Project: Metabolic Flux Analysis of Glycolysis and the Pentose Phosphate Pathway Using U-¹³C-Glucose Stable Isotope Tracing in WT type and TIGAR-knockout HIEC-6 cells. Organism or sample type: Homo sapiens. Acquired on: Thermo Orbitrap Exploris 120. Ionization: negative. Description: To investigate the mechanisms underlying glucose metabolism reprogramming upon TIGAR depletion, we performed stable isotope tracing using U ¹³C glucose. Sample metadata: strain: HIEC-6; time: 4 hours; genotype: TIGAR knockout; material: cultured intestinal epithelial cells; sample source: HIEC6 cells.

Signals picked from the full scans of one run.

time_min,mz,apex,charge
4.46,237.0915,2.4e5,-
4.46,208.9740,2.2e5,-
4.46,335.0450,1.9e5,-
4.46,581.0541,1.7e5,-
4.47,117.9287,1.5e6,-
4.47,195.9058,1.3e6,1
4.47,272.8832,1.1e6,-
4.47,236.9528,1.1e6,-
4.47,314.9302,5.4e5,1
4.47,203.0285,4.9e5,-
4.47,192.9114,4.6e5,-
4.47,176.8953,3.9e5,-
4.47,189.9656,3.3e5,-
4.47,218.9422,2.8e5,-
4.47,139.0434,2.6e5,-
4.47,134.0472,2.5e5,-
4.47,417.0480,2.4e5,-
4.47,249.9867,2.2e5,-
4.47,196.9026,2.1e5,-
4.47,265.9955,2.1e5,-
4.47,273.8831,1.8e5,-
4.47,190.9634,1.8e5,-
4.47,177.9031,1.7e5,-
4.47,88.0404,8.3e5,-
4.47,488.0851,1.9e5,-
4.48,487.1781,5.4e5,-
4.48,499.2184,4.0e5,-
4.48,253.0864,2.9e5,-
4.48,298.1297,2.7e5,-
4.48,205.0175,2.3e5,-
4.48,179.0561,2.3e5,-
4.48,277.0114,1.9e5,-
4.48,428.0640,1.7e5,-
4.48,203.0205,5.9e5,-
4.48,251.0634,5.4e5,-
4.48,332.0898,3.6e5,-
4.48,258.9870,3.3e5,-
4.48,248.0533,2.1e5,-
4.48,581.1043,2.0e5,-
4.48,269.0878,1.9e5,-
